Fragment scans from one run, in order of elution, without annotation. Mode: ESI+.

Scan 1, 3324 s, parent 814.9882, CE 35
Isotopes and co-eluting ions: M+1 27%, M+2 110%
242.042 / 86
344.067 / 140
345.997 / 133
437.975 / 780
438.978 / 178
439.960 / 1000
441.055 / 57
455.546 / 51
456.980 / 37
532.000 / 88
533.088 / 38
534.107 / 120
617.124 / 41
619.151 / 57

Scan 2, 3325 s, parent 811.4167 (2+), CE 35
665.790 / 104
680.095 / 874
681.033 / 191
722.645 / 219
736.359 / 944
737.114 / 1000
787.911 / 164
788.577 / 167
793.225 / 118
801.729 / 118
1065.538 / 104
1164.577 / 281
1165.553 / 193
1221.580 / 127

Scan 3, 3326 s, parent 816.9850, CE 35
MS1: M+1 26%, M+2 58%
242.134 / 84
244.067 / 51
344.029 / 83
345.954 / 169
348.017 / 69
437.961 / 283
439.085 / 142
440.003 / 1000
440.973 / 186
441.965 / 547
457.682 / 60
533.993 / 137
535.999 / 55
619.118 / 55

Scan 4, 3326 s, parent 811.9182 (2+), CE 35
666.534 / 123
680.280 / 433
681.059 / 181
722.847 / 128
736.560 / 312
737.187 / 1000
788.309 / 175
789.053 / 95
794.054 / 79
802.185 / 76
1066.519 / 80
1164.643 / 90
1165.588 / 161
1222.565 / 72

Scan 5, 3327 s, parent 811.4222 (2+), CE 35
665.763 / 117
666.557 / 158
680.093 / 794
681.038 / 153
722.629 / 212
736.348 / 921
737.017 / 1000
788.115 / 311
793.177 / 113
801.709 / 136
1065.491 / 126
1164.535 / 297
1165.554 / 195
1221.561 / 135

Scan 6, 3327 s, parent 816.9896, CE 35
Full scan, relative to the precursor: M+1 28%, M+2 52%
242.021 / 100
343.975 / 85
346.088 / 139
347.999 / 68
437.945 / 255
438.938 / 108
439.957 / 1000
440.999 / 223
442.040 / 496
457.521 / 72
534.027 / 160
536.090 / 68
619.101 / 67
621.183 / 52

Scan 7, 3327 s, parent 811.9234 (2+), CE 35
666.257 / 111
679.913 / 149
680.556 / 505
681.506 / 79
723.171 / 111
736.781 / 1000
737.515 / 434
788.398 / 198
789.102 / 96
793.699 / 119
802.225 / 91
1164.610 / 87
1165.590 / 189
1222.569 / 86

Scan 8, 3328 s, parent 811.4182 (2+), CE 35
666.056 / 171
680.046 / 681
681.042 / 126
722.617 / 166
736.315 / 844
737.066 / 1000
787.916 / 143
788.591 / 191
793.443 / 148
801.706 / 108
1065.484 / 94
1164.573 / 234
1165.557 / 156
1221.608 / 87

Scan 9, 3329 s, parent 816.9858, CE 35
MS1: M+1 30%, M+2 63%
242.100 / 76
244.142 / 47
344.081 / 67
346.011 / 170
348.098 / 63
437.967 / 260
439.130 / 181
439.971 / 1000
440.968 / 205
442.005 / 480
533.076 / 35
534.055 / 101
535.976 / 70
619.090 / 57

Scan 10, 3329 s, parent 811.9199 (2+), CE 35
666.264 / 118
680.267 / 450
681.025 / 181
722.861 / 120
736.815 / 1000
737.594 / 306
788.363 / 155
789.057 / 99
793.673 / 109
802.214 / 91
1164.647 / 93
1165.562 / 165
1166.548 / 69
1222.608 / 80

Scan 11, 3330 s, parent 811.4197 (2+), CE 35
665.994 / 182
679.841 / 370
680.492 / 496
722.664 / 213
736.320 / 868
737.064 / 1000
788.205 / 244
788.992 / 96
793.209 / 106
801.634 / 100
1065.487 / 130
1066.475 / 88
1164.536 / 232
1165.562 / 213

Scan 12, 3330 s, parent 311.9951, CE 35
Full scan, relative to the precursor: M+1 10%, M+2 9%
177.059 / 67
203.930 / 175
206.058 / 108
210.077 / 57
211.140 / 57
246.007 / 591
247.101 / 132
248.078 / 278
249.188 / 40
269.016 / 30
269.941 / 563
283.019 / 110
283.948 / 1000

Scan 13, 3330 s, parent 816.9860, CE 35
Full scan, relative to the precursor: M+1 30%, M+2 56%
242.073 / 93
244.055 / 42
343.878 / 101
345.993 / 139
348.078 / 59
438.008 / 269
439.030 / 125
439.996 / 1000
440.969 / 215
441.967 / 511
456.847 / 42
533.996 / 120
535.901 / 59
619.089 / 67

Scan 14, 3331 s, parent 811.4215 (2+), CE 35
666.070 / 111
680.098 / 542
680.967 / 95
722.687 / 120
736.601 / 1000
737.551 / 129
788.093 / 155
793.205 / 81
794.014 / 50
801.737 / 52
1065.490 / 63
1164.558 / 154
1165.577 / 103
1221.520 / 58

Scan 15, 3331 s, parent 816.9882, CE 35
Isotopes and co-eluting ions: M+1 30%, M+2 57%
242.108 / 51
344.039 / 78
345.929 / 165
347.987 / 56
437.930 / 295
438.975 / 147
439.964 / 1000
441.097 / 220
442.079 / 406
443.107 / 45
458.672 / 56
534.026 / 114
536.010 / 55
619.123 / 42

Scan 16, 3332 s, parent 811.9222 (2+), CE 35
666.220 / 119
680.279 / 391
681.019 / 164
722.794 / 114
728.147 / 59
736.856 / 1000
737.587 / 327
788.572 / 222
793.723 / 86
802.221 / 67
1066.556 / 67
1164.626 / 93
1165.575 / 157
1222.569 / 76

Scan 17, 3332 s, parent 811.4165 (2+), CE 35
665.780 / 134
666.508 / 129
680.125 / 928
681.043 / 134
722.701 / 209
736.305 / 981
737.030 / 1000
788.133 / 349
793.764 / 143
801.780 / 98
1065.475 / 133
1164.541 / 267
1165.548 / 152
1221.543 / 123

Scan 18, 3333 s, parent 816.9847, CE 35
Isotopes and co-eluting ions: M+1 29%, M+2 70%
242.104 / 72
244.221 / 58
344.065 / 80
346.036 / 201
347.969 / 62
437.965 / 345
439.145 / 156
439.980 / 1000
441.007 / 313
442.045 / 544
457.489 / 85
533.959 / 144
536.028 / 74
619.200 / 61

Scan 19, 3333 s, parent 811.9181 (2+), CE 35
666.307 / 116
680.278 / 489
681.071 / 240
722.869 / 132
736.798 / 1000
737.536 / 399
788.520 / 221
793.667 / 101
802.326 / 96
1066.487 / 73
1164.578 / 84
1165.609 / 176
1166.554 / 95
1222.552 / 76

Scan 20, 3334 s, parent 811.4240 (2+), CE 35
666.090 / 217
680.144 / 740
681.075 / 117
722.646 / 192
736.288 / 780
737.129 / 1000
787.916 / 157
788.565 / 163
793.182 / 125
1065.492 / 107
1164.577 / 247
1165.609 / 166
1221.598 / 102
1222.586 / 87

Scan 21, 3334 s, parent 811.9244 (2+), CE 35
666.558 / 102
680.244 / 290
681.056 / 142
722.850 / 77
736.968 / 1000
738.031 / 74
788.328 / 120
789.157 / 74
793.728 / 66
802.224 / 81
1066.498 / 64
1164.500 / 46
1165.536 / 138
1222.604 / 65

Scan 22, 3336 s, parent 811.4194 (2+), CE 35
666.044 / 135
680.097 / 464
681.032 / 88
722.621 / 129
736.576 / 1000
737.512 / 196
788.079 / 182
789.134 / 47
793.580 / 65
801.758 / 50
1065.489 / 63
1164.612 / 168
1165.600 / 88
1221.564 / 77

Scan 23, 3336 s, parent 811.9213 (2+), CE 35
666.256 / 119
680.401 / 618
723.036 / 196
728.171 / 78
736.812 / 1000
737.519 / 403
788.571 / 258
794.032 / 99
802.206 / 91
1066.564 / 71
1164.589 / 73
1165.520 / 206
1166.558 / 70
1222.591 / 90

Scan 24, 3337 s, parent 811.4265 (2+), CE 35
666.036 / 129
680.067 / 474
680.955 / 118
722.641 / 111
736.572 / 1000
737.492 / 219
787.846 / 93
788.610 / 132
793.188 / 70
801.697 / 80
1065.493 / 76
1164.526 / 167
1165.557 / 107
1221.621 / 78

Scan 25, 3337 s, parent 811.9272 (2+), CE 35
666.217 / 100
680.278 / 337
681.025 / 135
722.820 / 104
736.963 / 1000
738.067 / 79
788.366 / 115
788.996 / 45
793.742 / 71
802.204 / 83
1066.536 / 62
1164.574 / 46
1165.565 / 138
1166.633 / 61

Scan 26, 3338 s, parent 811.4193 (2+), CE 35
665.814 / 57
666.516 / 87
680.080 / 450
681.114 / 72
722.623 / 111
736.630 / 1000
737.507 / 129
788.146 / 153
789.014 / 51
801.741 / 56
1065.465 / 59
1164.551 / 137
1165.553 / 100
1221.565 / 62

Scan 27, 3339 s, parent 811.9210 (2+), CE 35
666.262 / 121
680.255 / 463
681.008 / 168
722.981 / 171
736.781 / 1000
737.513 / 382
788.653 / 250
793.727 / 98
802.264 / 94
1066.556 / 75
1164.566 / 80
1165.570 / 172
1166.580 / 65
1222.640 / 71

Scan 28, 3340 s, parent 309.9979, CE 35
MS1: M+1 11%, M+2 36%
175.016 / 32
177.068 / 47
201.998 / 79
204.029 / 174
208.111 / 44
209.093 / 51
210.101 / 31
244.048 / 293
245.251 / 100
246.043 / 589
247.142 / 73
267.934 / 501
281.950 / 1000

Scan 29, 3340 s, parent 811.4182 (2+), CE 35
665.811 / 73
666.498 / 80
680.113 / 486
681.097 / 76
722.371 / 75
723.163 / 93
736.579 / 1000
737.476 / 247
788.107 / 212
793.140 / 88
1065.501 / 82
1164.504 / 165
1165.534 / 94
1221.622 / 83

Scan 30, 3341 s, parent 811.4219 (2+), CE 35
666.026 / 232
679.836 / 366
680.521 / 485
722.672 / 178
736.299 / 753
736.995 / 1000
788.123 / 267
793.161 / 93
794.174 / 82
801.696 / 91
1065.429 / 89
1164.501 / 267
1165.563 / 150
1221.551 / 104

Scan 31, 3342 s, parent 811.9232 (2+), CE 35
666.193 / 110
680.197 / 522
681.006 / 304
722.818 / 114
723.521 / 97
736.795 / 1000
737.511 / 486
788.601 / 276
793.742 / 117
802.578 / 72
1066.612 / 92
1164.639 / 114
1165.562 / 170
1166.567 / 90

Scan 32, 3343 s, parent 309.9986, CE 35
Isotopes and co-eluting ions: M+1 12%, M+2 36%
176.991 / 51
202.053 / 96
204.124 / 166
208.010 / 45
209.111 / 67
211.130 / 32
244.092 / 302
245.104 / 83
246.035 / 548
247.038 / 92
268.019 / 521
280.833 / 35
282.014 / 1000

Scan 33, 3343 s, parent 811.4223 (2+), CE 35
665.856 / 67
666.616 / 75
680.090 / 451
680.998 / 89
722.707 / 137
736.630 / 1000
737.543 / 158
788.095 / 177
793.216 / 59
801.752 / 58
1065.483 / 71
1164.524 / 166
1165.602 / 95
1221.594 / 58

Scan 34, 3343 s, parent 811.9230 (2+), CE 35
666.269 / 104
679.953 / 109
680.579 / 368
723.054 / 88
728.254 / 84
736.940 / 1000
738.014 / 108
788.540 / 172
802.297 / 59
1066.569 / 57
1164.602 / 58
1165.458 / 145
1166.549 / 94
1222.652 / 58

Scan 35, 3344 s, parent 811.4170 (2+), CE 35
666.009 / 136
679.833 / 318
680.605 / 282
722.597 / 86
736.573 / 1000
737.553 / 300
787.868 / 141
788.624 / 98
793.544 / 76
1065.398 / 76
1164.585 / 152
1165.549 / 130
1221.532 / 64
1222.558 / 68

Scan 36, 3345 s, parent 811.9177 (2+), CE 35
666.274 / 115
680.321 / 480
681.104 / 164
722.907 / 129
736.804 / 1000
737.522 / 399
788.391 / 166
789.094 / 83
793.700 / 100
802.247 / 69
1066.494 / 70
1164.542 / 79
1165.577 / 198
1222.626 / 78

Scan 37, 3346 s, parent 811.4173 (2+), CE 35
666.056 / 122
679.823 / 261
680.491 / 286
722.675 / 130
736.562 / 1000
737.576 / 154
788.106 / 152
793.263 / 52
794.122 / 49
801.779 / 70
1065.410 / 63
1164.530 / 143
1165.587 / 101
1221.609 / 50

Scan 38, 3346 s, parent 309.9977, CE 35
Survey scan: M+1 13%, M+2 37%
177.001 / 45
202.121 / 79
204.061 / 164
208.069 / 48
209.151 / 69
211.160 / 31
244.052 / 251
245.245 / 62
246.052 / 522
247.090 / 69
267.998 / 457
281.994 / 1000

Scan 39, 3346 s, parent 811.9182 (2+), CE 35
666.284 / 132
680.448 / 592
722.815 / 98
736.802 / 1000
737.513 / 412
788.423 / 178
789.069 / 95
793.670 / 93
802.176 / 90
1066.520 / 67
1164.578 / 103
1165.556 / 207
1166.664 / 78
1222.582 / 83

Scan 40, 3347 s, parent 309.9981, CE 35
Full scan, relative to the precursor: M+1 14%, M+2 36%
175.034 / 35
176.939 / 55
202.063 / 95
203.956 / 182
208.003 / 52
209.066 / 62
211.140 / 30
244.058 / 297
245.177 / 81
246.051 / 582
247.037 / 84
267.914 / 519
281.990 / 1000

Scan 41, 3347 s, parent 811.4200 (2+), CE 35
666.108 / 109
679.835 / 247
680.510 / 290
722.400 / 74
723.079 / 84
736.590 / 1000
737.479 / 207
787.833 / 105
788.604 / 154
793.143 / 82
801.755 / 65
1164.551 / 173
1165.548 / 112
1221.517 / 77

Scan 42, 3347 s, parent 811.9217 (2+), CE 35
666.537 / 147
680.276 / 446
680.994 / 211
723.020 / 208
736.774 / 1000
737.515 / 470
788.347 / 185
789.056 / 102
793.632 / 98
802.247 / 67
1066.492 / 93
1164.783 / 80
1165.593 / 160
1222.675 / 62

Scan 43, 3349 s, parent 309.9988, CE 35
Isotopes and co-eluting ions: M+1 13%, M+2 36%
177.056 / 36
202.039 / 76
203.988 / 193
208.069 / 35
209.005 / 52
244.063 / 224
245.080 / 76
246.026 / 506
247.087 / 74
267.991 / 483
281.964 / 1000

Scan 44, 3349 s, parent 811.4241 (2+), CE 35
666.076 / 153
680.154 / 486
681.077 / 84
722.661 / 120
728.056 / 74
736.610 / 1000
737.450 / 208
788.159 / 141
793.215 / 76
801.678 / 66
1065.473 / 81
1164.544 / 121
1165.568 / 104
1221.613 / 56

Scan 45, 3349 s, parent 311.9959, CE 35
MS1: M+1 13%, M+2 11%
177.061 / 48
203.954 / 163
205.991 / 88
209.137 / 34
210.080 / 56
211.089 / 67
241.976 / 30
246.050 / 538
247.055 / 115
248.127 / 255
249.088 / 33
270.002 / 439
283.950 / 1000

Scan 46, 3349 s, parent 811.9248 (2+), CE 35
666.237 / 157
680.265 / 604
681.068 / 207
722.845 / 143
723.549 / 98
736.811 / 1000
737.642 / 489
788.348 / 205
789.099 / 130
794.078 / 105
802.255 / 133
1164.543 / 91
1165.518 / 209
1222.628 / 84

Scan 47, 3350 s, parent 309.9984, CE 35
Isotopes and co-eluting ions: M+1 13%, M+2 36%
175.024 / 37
177.048 / 63
202.024 / 79
203.988 / 210
208.118 / 36
209.137 / 53
210.120 / 32
211.116 / 43
244.074 / 312
245.229 / 63
246.053 / 568
247.121 / 82
268.016 / 519
281.973 / 1000

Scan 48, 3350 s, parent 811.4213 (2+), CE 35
666.132 / 199
679.832 / 457
680.552 / 471
722.624 / 222
728.372 / 83
736.312 / 756
737.052 / 1000
787.854 / 135
788.539 / 162
793.171 / 116
1065.449 / 103
1164.586 / 208
1165.534 / 158
1221.497 / 92

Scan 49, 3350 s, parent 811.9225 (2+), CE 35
666.473 / 139
680.025 / 110
680.676 / 345
723.158 / 93
737.006 / 1000
737.922 / 60
788.516 / 181
793.636 / 72
802.184 / 46
1066.506 / 44
1164.558 / 46
1165.575 / 134
1166.573 / 45
1222.728 / 59

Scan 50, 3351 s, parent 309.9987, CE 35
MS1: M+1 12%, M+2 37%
175.080 / 33
177.056 / 49
202.001 / 90
203.963 / 186
207.981 / 43
209.069 / 61
211.218 / 33
244.055 / 299
245.171 / 91
246.046 / 559
247.008 / 73
267.878 / 515
282.051 / 1000

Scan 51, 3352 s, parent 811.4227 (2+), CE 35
666.052 / 124
680.125 / 582
681.066 / 92
722.669 / 140
736.586 / 1000
737.519 / 215
787.884 / 93
788.623 / 194
793.154 / 85
801.748 / 79
1065.568 / 75
1164.558 / 177
1165.579 / 125
1221.607 / 62

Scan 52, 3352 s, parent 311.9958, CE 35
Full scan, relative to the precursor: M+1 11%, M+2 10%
177.009 / 79
203.932 / 242
206.088 / 110
209.208 / 49
210.086 / 64
211.158 / 57
245.216 / 65
246.104 / 713
247.067 / 200
248.059 / 346
269.047 / 66
269.917 / 596
283.167 / 240
284.029 / 1000

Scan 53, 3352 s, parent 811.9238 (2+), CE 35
680.245 / 413
681.004 / 158
722.794 / 83
723.546 / 61
736.977 / 1000
738.135 / 80
788.481 / 172
789.490 / 63
793.655 / 74
802.240 / 84
1164.488 / 64
1165.561 / 153
1166.620 / 59
1222.576 / 64

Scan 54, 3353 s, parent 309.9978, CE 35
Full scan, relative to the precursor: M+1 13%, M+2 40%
176.996 / 64
202.038 / 110
203.956 / 227
208.224 / 61
209.109 / 65
210.068 / 35
244.043 / 319
245.091 / 76
246.055 / 583
247.033 / 102
267.915 / 489
282.034 / 1000

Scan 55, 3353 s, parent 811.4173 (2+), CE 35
666.068 / 235
680.058 / 904
681.018 / 145
722.606 / 251
736.335 / 1000
737.048 / 979
788.083 / 322
793.226 / 119
801.657 / 97
994.406 / 90
1065.500 / 136
1164.550 / 314
1165.535 / 185
1221.568 / 134

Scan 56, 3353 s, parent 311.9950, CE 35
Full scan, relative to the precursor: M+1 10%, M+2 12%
177.028 / 55
204.012 / 194
206.021 / 91
209.147 / 34
210.100 / 45
211.061 / 69
245.157 / 44
246.042 / 575
247.041 / 144
248.035 / 308
249.154 / 40
269.934 / 540
283.080 / 111
284.022 / 1000

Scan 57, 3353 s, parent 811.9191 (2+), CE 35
666.477 / 131
680.300 / 455
681.133 / 162
722.822 / 104
736.431 / 161
737.047 / 1000
737.952 / 97
788.350 / 143
789.070 / 100
793.654 / 92
802.178 / 79
1066.521 / 75
1164.550 / 69
1165.542 / 184

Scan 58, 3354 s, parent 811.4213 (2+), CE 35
666.107 / 164
679.869 / 443
680.593 / 374
722.756 / 144
736.297 / 691
737.023 / 1000
787.830 / 107
788.441 / 144
793.283 / 89
794.042 / 71
801.769 / 84
1065.484 / 88
1164.488 / 194
1165.459 / 169

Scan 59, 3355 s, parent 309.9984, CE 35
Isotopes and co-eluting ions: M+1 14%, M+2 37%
174.970 / 31
177.100 / 37
202.075 / 102
203.900 / 191
208.070 / 42
209.184 / 62
211.168 / 30
240.019 / 30
244.048 / 264
245.073 / 62
246.064 / 563
247.147 / 86
268.088 / 476
281.996 / 1000

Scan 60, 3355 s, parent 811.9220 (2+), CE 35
666.299 / 130
680.289 / 470
681.062 / 209
723.036 / 176
736.864 / 1000
737.557 / 321
788.729 / 233
793.724 / 107
802.258 / 93
1066.549 / 62
1164.606 / 83
1165.576 / 181
1166.551 / 75
1222.632 / 73

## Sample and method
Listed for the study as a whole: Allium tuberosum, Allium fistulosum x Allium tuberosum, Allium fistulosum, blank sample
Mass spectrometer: LTQ-FT (Thermo Fisher Scientific)
Sample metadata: cultivar: Nissatonegi; organism: Allium fistulosum; tissue: leaf
Title: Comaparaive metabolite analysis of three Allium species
